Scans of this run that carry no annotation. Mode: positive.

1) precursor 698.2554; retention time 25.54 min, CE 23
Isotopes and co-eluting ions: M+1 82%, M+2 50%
91.9425/39.8
93.0842/46.7
221.0847/62.3
239.0959/59.4
295.1027/73.6
350.8645/46.0
369.1208/100.0

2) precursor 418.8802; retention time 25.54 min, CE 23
60.4825/95.3
77.0876/91.5
95.1606/89.9
97.4290/87.4
134.2097/96.0
153.4447/94.1
203.0496/81.6
229.9330/100.0

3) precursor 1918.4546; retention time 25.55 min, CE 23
162.1986/71.1
180.7098/80.6
185.8586/73.6
186.8668/78.8
202.2756/78.2
249.9824/78.9
369.2155/80.5
421.9836/82.7
485.3807/100.0
519.1452/85.4
1861.0640/95.5

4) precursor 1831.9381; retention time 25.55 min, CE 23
176.8135/100.0
244.3695/83.5
245.4029/90.3
248.0007/81.2
430.2147/88.0
701.1625/83.9
827.7972/92.9
1643.3059/93.7

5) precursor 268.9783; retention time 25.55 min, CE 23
50.1387/100.0
54.4146/88.1
55.1009/98.2
60.4749/99.0
60.7929/89.9
66.2422/86.2
70.2697/90.3
73.5436/88.5
74.9818/94.5
75.1670/86.4
75.3403/84.6
77.1271/91.0
79.3675/86.1
90.7342/85.4
90.7999/85.4
122.3693/87.3
128.7146/84.0
192.1812/84.1

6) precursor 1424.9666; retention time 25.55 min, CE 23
187.1923/64.9
202.0657/100.0
215.0622/54.9
475.3044/71.4
585.8633/56.6
869.6959/66.3

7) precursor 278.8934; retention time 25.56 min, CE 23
170.0101/100.0
184.0809/80.8
223.8124/82.5

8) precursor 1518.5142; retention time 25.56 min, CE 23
174.0123/62.7
202.0887/100.0
297.0029/54.2
1376.7104/60.1
1484.2628/53.1

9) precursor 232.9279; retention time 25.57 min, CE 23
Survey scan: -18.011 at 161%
97.8623/100.0
154.0800/95.0

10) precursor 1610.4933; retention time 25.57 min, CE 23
165.1987/95.1
167.0863/82.7
311.6106/91.0
361.3365/91.7
651.6942/95.8
923.3820/95.2
958.7221/100.0
1219.2159/91.1
1270.7080/93.9

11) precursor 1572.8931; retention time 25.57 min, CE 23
157.0407/87.3
209.1883/87.2
216.4772/86.5
264.0404/84.6
291.0171/80.5
541.2075/91.8
821.4164/100.0
853.8578/90.8
1218.0724/87.9
1513.2760/89.3
1520.3759/87.4

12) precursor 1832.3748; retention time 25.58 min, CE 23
152.6421/66.5
226.4445/78.3
240.2398/67.7
245.7169/64.5
280.0691/67.9
287.2080/69.8
288.0739/75.4
333.5786/68.6
348.5434/86.2
382.8345/71.5
441.4182/70.4
457.0715/68.9
1239.7339/82.4
1422.3206/84.1
1659.5168/85.6
1783.8564/100.0

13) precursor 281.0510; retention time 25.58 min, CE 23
60.0640/36.2
80.0557/37.3
269.9785/30.7
276.0561/33.2
277.8753/41.7
281.0515/100.0

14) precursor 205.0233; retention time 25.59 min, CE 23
49.0466/8.9
64.0596/9.4
73.9244/9.5
88.9782/14.2
121.0565/11.4
171.2174/9.4
202.0889/16.9
205.0233/100.0

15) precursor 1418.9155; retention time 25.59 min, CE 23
148.1665/89.8
160.0090/80.0
196.9225/89.8
209.1086/78.7
255.7868/87.6
395.4332/78.4
459.7561/98.0
838.3495/95.6
1054.3239/88.0
1064.5337/99.4
1405.5551/100.0

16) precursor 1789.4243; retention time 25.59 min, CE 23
223.6094/94.9
300.1602/87.4
300.4936/86.7
342.1573/85.0
357.4339/91.3
403.2907/90.7
614.4722/88.0
733.1572/100.0
1242.0756/96.9

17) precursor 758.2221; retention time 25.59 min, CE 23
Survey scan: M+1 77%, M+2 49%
103.0082/4.6
108.0786/5.1
108.9232/5.2
135.8699/4.9
149.0451/8.9
167.0555/10.5
221.0849/16.2
225.0435/14.2
239.0944/24.1
262.1330/4.6
265.3007/4.3
281.0508/29.6
299.0619/100.0
340.3183/5.1
341.0179/5.7
355.0700/45.0
359.0290/29.8
415.0363/37.6
429.0883/50.3
503.1066/51.2
520.8469/4.7
582.1484/5.7

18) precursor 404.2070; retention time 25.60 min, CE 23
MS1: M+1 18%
95.9083/98.0
169.0492/95.0
209.0323/95.4
316.6839/100.0
376.3577/98.1

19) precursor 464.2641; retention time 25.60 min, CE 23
211.8655/96.7
266.1609/79.8
396.9520/100.0
415.7422/94.2
433.4982/88.6

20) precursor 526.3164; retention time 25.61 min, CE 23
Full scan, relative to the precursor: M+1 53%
80.0089/85.7
272.8048/94.3
316.3629/85.4
344.8461/86.2
417.1123/100.0

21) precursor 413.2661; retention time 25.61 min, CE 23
119.9752/53.3
158.1312/46.7
164.0386/42.9
326.0858/51.7
381.9776/43.3
393.1359/52.0
400.7026/51.7
413.2668/100.0

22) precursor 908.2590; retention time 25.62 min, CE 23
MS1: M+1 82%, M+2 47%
179.1091/73.5
207.1976/64.2
232.2837/70.2
429.0873/100.0
494.8719/84.6
602.9418/75.2
700.7513/73.5

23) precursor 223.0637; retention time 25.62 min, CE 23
56.0852/14.8
102.0179/12.1
175.0127/14.1
223.0633/100.0

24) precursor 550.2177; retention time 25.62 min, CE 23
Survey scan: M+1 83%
64.9491/100.0
66.9437/83.1
302.7357/87.8
356.7736/88.4

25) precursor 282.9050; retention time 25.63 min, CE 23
96.0507/100.0

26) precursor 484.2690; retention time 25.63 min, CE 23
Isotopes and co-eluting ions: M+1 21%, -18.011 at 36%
88.8855/63.8
251.1511/75.2
469.9885/64.4
484.2734/100.0

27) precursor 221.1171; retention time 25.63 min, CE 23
90.9766/24.8
100.1268/4.9
124.0614/5.2
197.0758/4.9
221.1172/100.0

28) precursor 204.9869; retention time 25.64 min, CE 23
47.9309/8.8
51.9117/7.4
88.9780/8.9
204.9869/100.0

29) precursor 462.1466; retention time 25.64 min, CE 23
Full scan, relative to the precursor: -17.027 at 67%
88.9781/94.0
94.1104/88.2
129.1248/82.8
223.8013/87.8
282.7954/89.1
361.0555/93.3
459.4424/100.0

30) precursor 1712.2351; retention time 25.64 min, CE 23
247.5292/93.9
267.8845/69.1
509.5348/85.3
626.3722/82.0
712.8398/89.8
836.6862/76.4
1163.5111/84.4
1400.3789/100.0

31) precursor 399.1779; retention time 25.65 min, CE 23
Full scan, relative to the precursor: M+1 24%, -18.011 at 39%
78.9438/2.6
88.9782/3.1
328.8278/2.2
341.6822/2.3
399.1776/100.0

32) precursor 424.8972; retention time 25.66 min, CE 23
75.0763/97.5
90.0711/84.5
108.9491/88.2
116.1444/84.6
231.0617/100.0
254.0330/97.7
276.7863/83.8
308.2463/87.4
382.9203/93.2

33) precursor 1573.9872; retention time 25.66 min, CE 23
226.5666/82.0
426.4689/75.9
563.3843/93.9
901.3589/100.0
1481.9270/94.7

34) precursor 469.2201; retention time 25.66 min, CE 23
51.0910/18.2
51.5611/20.5
52.4575/19.4
73.2487/21.4
103.2596/19.8
120.2870/21.5
139.4771/23.6
147.7894/19.2
179.1126/21.8
288.5267/20.8
395.5048/21.8
469.2202/100.0

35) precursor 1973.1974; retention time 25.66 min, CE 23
158.9026/80.4
160.2584/100.0
168.2925/95.9
191.6734/85.4
249.1731/83.6
254.7400/81.3
258.3250/83.8
347.7615/87.4
427.9325/82.4
431.9991/85.5
442.7963/89.7
649.7638/89.2
986.6580/95.0
1252.7345/89.0
1673.0642/85.5
1757.6436/89.9
1784.9600/88.7

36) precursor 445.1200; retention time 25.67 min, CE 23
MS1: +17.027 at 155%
62.8876/35.8
113.9013/36.3
117.9446/41.2
217.9344/39.2
251.2765/36.5
267.8706/37.5
295.1582/42.9
359.0284/100.0

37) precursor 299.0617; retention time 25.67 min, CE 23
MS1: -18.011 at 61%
99.0258/64.1
194.8232/66.2
299.0612/100.0

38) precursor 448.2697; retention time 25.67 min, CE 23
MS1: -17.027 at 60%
139.8864/100.0
194.8344/90.0
211.8773/91.3
267.7111/89.7

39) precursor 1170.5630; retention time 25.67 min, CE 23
262.9316/86.9
424.7389/81.2
557.1185/78.0
608.8684/88.6
663.7993/93.6
682.3959/100.0
690.4621/82.1

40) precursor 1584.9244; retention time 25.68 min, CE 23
204.5737/99.3
218.8316/75.8
312.0999/75.5
344.2953/82.3
353.3607/82.8
569.5735/95.8
578.1827/83.2
578.8787/81.2
803.8375/89.7
985.5352/82.0
1063.1467/100.0
1250.6978/92.0

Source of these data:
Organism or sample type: Homo sapiens
MS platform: Thermo Orbitrap Exploris 240
Run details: treatment: mock infection; time: 24 hours post infection; material: cultured fibroblast cells; strain: HFF-hTERT fibroblasts; sample source: Primary human fibroblast cells (HFF); chromatography: Reversed phase; Phenomenex Kinetex C18 (100 x 2.1mm,2.6um)
Data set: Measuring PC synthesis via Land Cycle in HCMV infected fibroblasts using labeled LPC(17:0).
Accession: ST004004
